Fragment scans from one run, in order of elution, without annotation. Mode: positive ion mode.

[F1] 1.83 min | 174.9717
msms = [(85.0872,9),(97.9684,8),(97.9946,27),(100.0777,13),(106.9992,53),(107.9972,9),(116.0046,100),(116.9760,11),(119.9764,8),(133.9819,13),(134.9396,16),(134.9790,8),(137.0006,23),(138.0579,8),(138.9512,13),(141.8558,8),(146.0056,32),(147.0034,9),(156.9619,34),(157.9658,15),(158.9667,10),(174.9728,45)]

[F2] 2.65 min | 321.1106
msms = [(122.0701,4),(123.0787,7),(124.0834,2),(162.9735,9),(164.9694,3),(180.9848,5),(182.0350,2),(212.1083,2),(213.1137,3),(225.1003,3),(237.1149,2),(240.9871,7),(254.9203,2),(266.0633,2),(267.1249,3),(285.1351,4),(303.1007,30),(304.1033,7),(305.0969,7),(306.0978,3),(319.2221,3),(321.1104,100)]

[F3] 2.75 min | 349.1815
msms = [(140.9614,5),(154.0503,5),(177.0511,5),(213.1039,5),(214.0667,5),(215.0551,5),(216.0994,5),(223.0109,5),(225.0904,5),(230.0988,6),(246.0192,5),(273.2112,5),(278.0056,7),(287.1829,5),(289.1290,7),(290.0503,5),(312.1008,6),(317.1440,5),(320.0446,5),(329.1552,5),(339.9498,5),(349.1833,100)]

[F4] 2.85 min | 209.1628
msms = [(105.0771,4),(120.0485,4),(130.1211,14),(131.0425,4),(135.0578,4),(137.0718,4),(137.1196,5),(139.0873,17),(144.9042,4),(145.0719,4),(162.9753,6),(164.0703,6),(166.9632,4),(168.1354,4),(168.9508,4),(186.9623,5),(191.1025,6),(193.0570,4),(196.0803,4),(202.0730,4),(207.1499,14),(209.1647,100)]

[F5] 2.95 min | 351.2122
msms = [(93.0631,10),(132.0606,8),(148.1154,10),(163.0564,10),(166.0926,8),(175.1097,8),(177.0933,8),(201.1233,11),(207.0057,8),(219.0780,9),(227.0713,8),(235.1498,15),(239.0234,9),(251.1307,9),(287.1017,8),(309.0804,8),(313.1844,9),(320.0122,8),(336.0999,8),(349.1989,28),(349.2414,10),(351.2147,100)]

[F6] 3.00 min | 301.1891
msms = [(105.0713,12),(106.0766,6),(134.0768,6),(141.1479,7),(143.0840,6),(147.0948,6),(150.0277,6),(179.1187,15),(185.0690,6),(197.1299,6),(209.0150,8),(213.1001,6),(222.0159,6),(230.1484,6),(255.1458,6),(256.0927,10),(263.7308,6),(264.1252,6),(285.0446,6),(285.1188,6),(286.1377,6),(301.1903,100)]

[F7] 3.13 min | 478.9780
msms = [(155.9630,12),(166.0186,18),(168.0124,17),(171.1085,13),(201.9952,52),(203.9892,37),(204.9976,17),(225.0994,13),(227.0701,13),(249.9934,16),(307.2059,12),(362.6730,14),(367.4112,13),(401.1902,16),(420.1644,13),(472.2210,15),(476.1418,12),(476.2432,17),(476.9815,69),(477.2258,23),(477.3658,13),(478.9787,100)]

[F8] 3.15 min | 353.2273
msms = [(105.0704,4),(128.1152,4),(133.1055,5),(139.0442,6),(146.1140,4),(152.0776,4),(153.0628,4),(163.0182,4),(175.1491,4),(202.1236,4),(232.1669,4),(233.1122,4),(241.0461,4),(243.1395,5),(286.1680,4),(299.1846,5),(312.8848,4),(333.1324,4),(334.1939,5),(350.2000,5),(351.2130,41),(353.2260,100)]

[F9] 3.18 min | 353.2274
msms = [(105.0663,3),(107.0506,3),(125.0541,2),(145.1005,3),(150.9555,2),(168.9361,2),(203.1350,2),(204.0893,2),(217.1320,2),(253.0708,2),(253.1267,2),(254.1390,2),(257.2037,2),(268.1058,2),(305.1144,2),(308.0732,2),(311.1832,2),(328.0840,2),(341.7239,2),(351.2122,23),(351.2741,3),(353.2284,100)]

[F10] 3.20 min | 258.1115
msms = [(105.0708,9),(109.1010,12),(134.0210,10),(143.0459,10),(145.0813,8),(152.1091,8),(165.0294,8),(183.0974,9),(184.0763,9),(189.1642,16),(199.1024,8),(200.0941,10),(207.1711,10),(214.0796,9),(221.0472,9),(223.1502,10),(229.0928,11),(229.1375,19),(230.1188,48),(231.1305,9),(240.1929,35),(258.1115,100)]

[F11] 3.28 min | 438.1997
msms = [(105.0698,14),(151.0877,11),(212.1066,15),(213.0992,14),(255.1154,27),(257.1279,12),(263.1362,12),(269.1298,20),(295.1006,14),(301.1176,43),(302.1249,11),(313.1129,27),(354.1571,21),(373.1918,12),(393.1864,14),(420.1892,22),(421.1710,25),(422.1727,19),(435.2432,15),(435.2798,12),(436.2484,60),(438.2002,100)]

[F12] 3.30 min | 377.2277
msms = [(93.0707,9),(126.0979,10),(131.0423,8),(160.9814,8),(186.9635,8),(199.1072,11),(210.0521,9),(216.1038,9),(251.1715,10),(264.1835,10),(273.0034,8),(273.1284,8),(289.1183,8),(315.2163,8),(328.2137,10),(336.1252,8),(339.8905,9),(349.6504,8),(357.1999,8),(358.1798,13),(375.2140,28),(377.2271,100)]

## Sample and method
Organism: Cyanobacteria
Acquired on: maXis
Preparation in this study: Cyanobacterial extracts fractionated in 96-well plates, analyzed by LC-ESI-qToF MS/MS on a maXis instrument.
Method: LC-ESI-qToF MS/MS, maXis
Dataset: Cyanobacteria
Repository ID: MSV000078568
